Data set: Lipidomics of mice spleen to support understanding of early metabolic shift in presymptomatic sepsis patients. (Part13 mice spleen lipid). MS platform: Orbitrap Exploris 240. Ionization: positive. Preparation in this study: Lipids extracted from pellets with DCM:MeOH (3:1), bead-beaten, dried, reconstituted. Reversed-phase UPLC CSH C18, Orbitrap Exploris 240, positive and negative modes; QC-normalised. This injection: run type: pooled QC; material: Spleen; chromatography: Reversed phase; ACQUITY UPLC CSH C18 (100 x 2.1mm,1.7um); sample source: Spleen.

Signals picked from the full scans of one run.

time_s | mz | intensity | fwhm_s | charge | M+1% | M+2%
33 | 243.183 | 2.8e7 | 3 | 2 | 28 | -
33 | 485.358 | 1.7e7 | 3 | 1 | 27 | 5
34 | 384.772 | 1.4e7 | 3 | 2 | 47 | -
34 | 202.180 | 3.7e7 | 3 | 1 | 12 | -
35 | 316.212 | 7.4e7 | 3 | 1 | 19 | -
35 | 300.217 | 1.2e7 | 3 | 1 | 16 | -
36 | 599.390 | 2.3e7 | 3 | 1 | 41 | 6
36 | 300.199 | 1.2e7 | 3 | 2 | 35 | -
36 | 221.111 | 1.8e8 | 4 | 1 | 13 | 5
37 | 238.099 | 8.4e8 | 4 | 1 | 14 | 31
37 | 207.057 | 4.0e7 | 5 | 1 | 11 | 33
37 | 220.089 | 2.4e7 | 4 | 1 | 12 | 41
37 | 441.788 | 9.2e6 | 3 | 2 | 50 | -
37 | 202.078 | 1.6e7 | 5 | 1 | 13 | -
38 | 430.243 | 3.3e7 | 5 | 1 | 20 | 3
40 | 713.422 | 9.9e6 | 6 | 1 | 39 | 11
43 | 205.079 | 1.4e8 | 3 | 1 | 12 | 5
43 | 471.073 | 1.6e7 | 4 | 1 | 23 | 53
44 | 449.349 | 3.1e7 | 4 | 1 | 25 | 4
44 | 393.286 | 1.3e7 | 4 | 1 | 26 | -
44 | 376.259 | 1.0e7 | 4 | 1 | 21 | -
45 | 460.269 | 1.1e8 | 5 | 1 | 29 | 5
45 | 474.285 | 3.6e7 | 5 | 1 | 32 | 6
45 | 281.138 | 1.7e7 | 3 | 1 | 12 | -
45 | 453.167 | 1.6e7 | 4 | 1 | 23 | 9
45 | 299.121 | 9.7e6 | 3 | 1 | 26 | -
45 | 458.254 | 7.5e6 | 4 | 1 | 35 | -
45 | 437.193 | 6.7e6 | 5 | 1 | 29 | -
45 | 415.211 | 5.1e8 | 4 | 1 | 27 | 4
45 | 488.300 | 2.8e8 | 4 | 1 | 31 | 6
45 | 432.238 | 1.5e8 | 4 | 1 | 28 | 5
45 | 846.442 | 1.9e7 | 3 | 1 | 54 | 15
45 | 202.078 | 1.9e7 | 3 | 1 | 10 | -
45 | 397.201 | 8.0e6 | 4 | 1 | 29 | -
45 | 295.118 | 7.5e6 | 4 | 1 | 16 | -
47 | 250.119 | 2.1e7 | 3 | 1 | 13 | -
52 | 245.111 | 9.8e6 | 3 | 1 | 14 | 4
53 | 223.064 | 1.1e7 | 4 | - | - | -
60 | 568.340 | 9.5e6 | 5 | 1 | 34 | 7
63 | 544.340 | 4.5e7 | 3 | 1 | 33 | 6
64 | 658.474 | 7.4e6 | 4 | 1 | 33 | -
65 | 297.082 | 2.0e8 | 4 | - | - | -
65 | 223.064 | 1.4e8 | 4 | - | - | -
65 | 389.112 | 1.1e8 | 4 | 1 | 33 | 21
65 | 299.062 | 8.3e7 | 4 | 1 | 21 | 14
65 | 371.101 | 6.3e7 | 4 | 1 | 30 | 18
65 | 298.082 | 4.2e7 | 4 | - | - | -
65 | 520.340 | 3.3e7 | 5 | 1 | 29 | 5
65 | 299.078 | 2.6e7 | 4 | 1 | 14 | 4
65 | 281.051 | 2.3e7 | 4 | - | - | -
65 | 225.043 | 2.3e7 | 3 | - | - | -
65 | 224.062 | 1.7e7 | 5 | 1 | 9 | 7
65 | 225.060 | 1.3e7 | 4 | - | - | -
65 | 355.070 | 1.3e7 | 5 | 1 | 32 | 21
65 | 411.094 | 1.3e7 | 6 | 1 | 34 | 21
65 | 427.068 | 9.1e6 | 6 | 1 | 35 | 27
65 | 434.170 | 1.6e7 | 5 | 1 | 36 | 23
65 | 614.447 | 8.6e6 | 3 | 1 | 37 | 8
65 | 502.293 | 7.0e6 | 4 | 1 | 26 | -
67 | 570.421 | 7.5e6 | 3 | 1 | 31 | -
74 | 356.389 | 9.9e6 | 4 | 1 | 25 | 3
80 | 400.342 | 1.8e7 | 5 | 1 | 24 | 3
81 | 522.355 | 1.1e7 | 4 | 1 | 28 | 5
81 | 496.340 | 4.5e7 | 4 | 1 | 28 | 5
83 | 449.079 | 8.3e6 | 3 | 1 | 36 | 27
85 | 281.051 | 3.8e7 | 5 | - | - | -
85 | 529.399 | 1.3e7 | 5 | 1 | 31 | -
86 | 463.130 | 6.3e8 | 5 | 1 | 41 | 26
86 | 371.101 | 3.3e8 | 5 | 1 | 32 | 18
86 | 297.082 | 2.9e8 | 5 | - | - | -
86 | 223.064 | 2.6e8 | 5 | - | - | -
86 | 445.120 | 2.4e8 | 5 | 1 | 40 | 24
86 | 480.157 | 1.4e8 | 5 | 1 | 43 | 26
86 | 299.062 | 1.3e8 | 5 | - | - | -
86 | 298.082 | 6.0e7 | 5 | - | - | -
86 | 355.070 | 4.5e7 | 5 | 1 | 30 | 18
86 | 299.078 | 3.9e7 | 5 | 1 | 14 | 5
86 | 225.043 | 3.5e7 | 5 | - | - | -
86 | 224.063 | 3.5e7 | 5 | 1 | 6 | -
86 | 202.078 | 2.9e7 | 4 | 1 | 11 | -
86 | 300.061 | 2.8e7 | 5 | - | - | -
86 | 225.060 | 2.7e7 | 5 | - | - | -
86 | 485.112 | 2.3e7 | 7 | 1 | 45 | 29
86 | 301.058 | 1.7e7 | 5 | 1 | 16 | -
86 | 429.089 | 1.7e7 | 5 | 1 | 35 | 20
86 | 467.125 | 1.7e7 | 5 | 1 | 28 | -
86 | 227.022 | 1.0e7 | 5 | - | - | -
86 | 248.059 | 8.2e6 | 5 | - | - | -
86 | 282.051 | 7.6e6 | 5 | - | - | -
86 | 203.086 | 6.9e6 | 4 | - | - | -
86 | 522.204 | 9.6e6 | 6 | 1 | 47 | 32
87 | 508.188 | 7.4e7 | 6 | 1 | 39 | 27
87 | 604.363 | 1.0e7 | 4 | 1 | 42 | -
87 | 531.274 | 7.4e6 | 4 | 1 | 40 | -
88 | 501.086 | 1.8e7 | 7 | 1 | 39 | -
92 | 523.097 | 1.3e7 | 3 | 1 | 47 | 30
92 | 540.124 | 9.2e6 | 3 | 1 | 50 | 36
94 | 355.070 | 1.4e7 | 4 | 1 | 30 | 18
95 | 654.332 | 7.4e6 | 3 | 1 | 34 | 8
111 | 358.368 | 7.5e6 | 4 | 1 | 24 | 3
113 | 523.097 | 1.6e7 | 4 | 1 | 50 | 33
116 | 524.371 | 2.1e7 | 5 | 1 | 30 | 6
120 | 582.207 | 1.0e8 | 8 | 1 | 51 | 32
120 | 575.105 | 2.0e7 | 8 | - | - | -
120 | 560.132 | 1.3e7 | 5 | 1 | 59 | 25
120 | 445.120 | 2.0e7 | 6 | - | - | -
120 | 281.052 | 9.4e6 | 5 | 1 | 24 | -
120 | 225.060 | 7.3e6 | 5 | - | - | -
121 | 554.176 | 1.5e9 | 5 | 1 | 49 | 33
121 | 371.101 | 1.4e9 | 6 | 1 | 32 | 18
121 | 537.149 | 3.6e8 | 6 | 1 | 48 | 32
121 | 519.139 | 1.3e8 | 6 | 1 | 47 | 32
121 | 355.070 | 1.3e8 | 5 | 1 | 27 | 16
121 | 202.078 | 5.6e7 | 5 | 1 | 11 | -
121 | 559.131 | 2.1e7 | 7 | - | - | -
121 | 299.062 | 2.0e7 | 5 | 1 | 28 | 21
121 | 375.095 | 1.8e7 | 5 | 1 | 25 | -
121 | 315.093 | 1.7e7 | 5 | 1 | 26 | 14
121 | 203.086 | 1.4e7 | 4 | - | - | -
121 | 446.121 | 9.7e6 | 6 | - | - | -
121 | 224.063 | 9.5e6 | 5 | - | - | -
121 | 227.022 | 8.1e6 | 5 | - | - | -
121 | 285.010 | 7.4e6 | 5 | - | - | -
122 | 223.064 | 6.9e7 | 5 | - | - | -
122 | 225.043 | 2.1e7 | 5 | - | - | -
122 | 596.223 | 2.0e7 | 7 | 1 | 49 | 41
122 | 297.082 | 2.0e7 | 6 | 1 | 21 | 14
123 | 576.106 | 9.1e6 | 8 | - | - | -
123 | 577.104 | 7.1e6 | 8 | - | - | -
124 | 585.206 | 1.2e7 | 8 | 1 | 41 | -
124 | 284.331 | 1.1e7 | 5 | 1 | 17 | -
130 | 691.529 | 1.2e7 | 6 | 1 | 45 | 10
131 | 686.574 | 1.3e7 | 5 | 1 | 44 | 10
131 | 353.266 | 9.9e6 | 3 | 1 | 22 | 3
131 | 745.514 | 8.4e6 | 4 | 1 | 43 | 11
135 | 371.101 | 1.6e8 | 5 | 1 | 33 | 19
135 | 355.070 | 2.5e7 | 5 | 1 | 31 | 17
136 | 440.410 | 9.2e7 | 4 | 1 | 30 | 5
136 | 690.141 | 7.3e6 | 5 | 1 | 61 | 47
138 | 540.124 | 1.3e7 | 6 | 1 | 50 | 33
138 | 523.097 | 1.1e7 | 5 | 1 | 45 | 29
142 | 519.139 | 9.6e6 | 5 | 1 | 47 | 32
145 | 690.141 | 7.2e6 | 4 | 1 | 65 | 50
146 | 429.089 | 2.8e7 | 4 | 1 | 39 | 24
146 | 447.099 | 1.3e7 | 4 | 1 | 40 | 27
146 | 537.149 | 7.6e6 | 5 | 1 | 51 | -
147 | 582.207 | 1.0e7 | 5 | 1 | 54 | 36
175 | 633.150 | 1.9e7 | 7 | 1 | 52 | 39
175 | 670.242 | 1.7e7 | 9 | - | - | -
175 | 651.123 | 1.0e7 | 8 | - | - | -
176 | 611.168 | 1.5e8 | 6 | 1 | 59 | 40
176 | 445.120 | 1.1e8 | 6 | 1 | 43 | 25
176 | 389.112 | 2.3e7 | 6 | 1 | 33 | 22
176 | 299.062 | 1.4e7 | 5 | - | - | -
176 | 684.258 | 7.6e6 | 7 | - | - | -
176 | 628.195 | 3.2e9 | 6 | 1 | 59 | 43
176 | 371.101 | 3.5e8 | 6 | 1 | 28 | 17
176 | 223.064 | 2.2e8 | 6 | - | - | -
176 | 593.158 | 9.0e7 | 6 | 1 | 55 | 36
176 | 202.078 | 5.9e7 | 5 | 1 | 19 | -
176 | 355.070 | 5.7e7 | 5 | 1 | 33 | 22
176 | 224.062 | 3.6e7 | 6 | 1 | 11 | -
176 | 225.043 | 1.8e7 | 6 | - | - | -
176 | 203.086 | 1.3e7 | 5 | - | - | -
176 | 241.074 | 1.1e7 | 6 | - | - | -
176 | 629.142 | 1.1e7 | 5 | - | - | -
176 | 285.010 | 1.0e7 | 3 | - | - | -
177 | 225.061 | 2.3e7 | 6 | - | - | -
177 | 649.124 | 1.8e7 | 8 | - | - | -
177 | 671.243 | 1.0e7 | 9 | - | - | -
177 | 297.083 | 9.1e6 | 5 | - | - | -
177 | 429.088 | 8.5e6 | 6 | - | - | -
178 | 656.226 | 1.0e8 | 8 | - | - | -
178 | 657.227 | 7.1e7 | 8 | - | - | -
178 | 658.225 | 5.1e7 | 8 | 1 | 43 | -
178 | 650.125 | 1.3e7 | 7 | - | - | -
178 | 642.210 | 7.4e6 | 5 | 1 | 38 | -
179 | 672.241 | 8.6e6 | 8 | - | - | -
184 | 615.142 | 8.1e6 | 5 | - | - | -
190 | 381.298 | 3.1e7 | 3 | 1 | 25 | 3
190 | 742.637 | 1.6e7 | 5 | 1 | 45 | 10
190 | 747.592 | 1.3e7 | 5 | 1 | 41 | 10
190 | 801.576 | 8.0e6 | 4 | 1 | 51 | 13
191 | 690.139 | 7.4e6 | 3 | 1 | 60 | 50
193 | 614.143 | 6.5e7 | 4 | 1 | 54 | 39
193 | 593.158 | 1.0e7 | 5 | 1 | 61 | 41
194 | 550.235 | 1.5e7 | 3 | 1 | 45 | 30
194 | 449.115 | 8.4e6 | 3 | 1 | 27 | -
195 | 445.120 | 3.4e8 | 3 | 1 | 41 | 25
195 | 522.204 | 2.9e8 | 4 | 1 | 46 | 29
195 | 429.089 | 1.9e7 | 4 | 1 | 40 | 25
195 | 505.178 | 8.5e6 | 4 | 1 | 49 | 27
195 | 202.078 | 7.7e6 | 5 | 1 | 14 | -
195 | 630.173 | 1.4e7 | 3 | 1 | 60 | 48
197 | 554.176 | 5.7e7 | 4 | 1 | 51 | 34
197 | 519.139 | 3.7e7 | 4 | 1 | 48 | 28
197 | 447.099 | 1.2e7 | 4 | 1 | 37 | 23
197 | 468.441 | 5.3e7 | 4 | 1 | 31 | 5
197 | 503.108 | 1.3e7 | 5 | 1 | 46 | 28
197 | 524.130 | 8.8e6 | 3 | 1 | 49 | 34
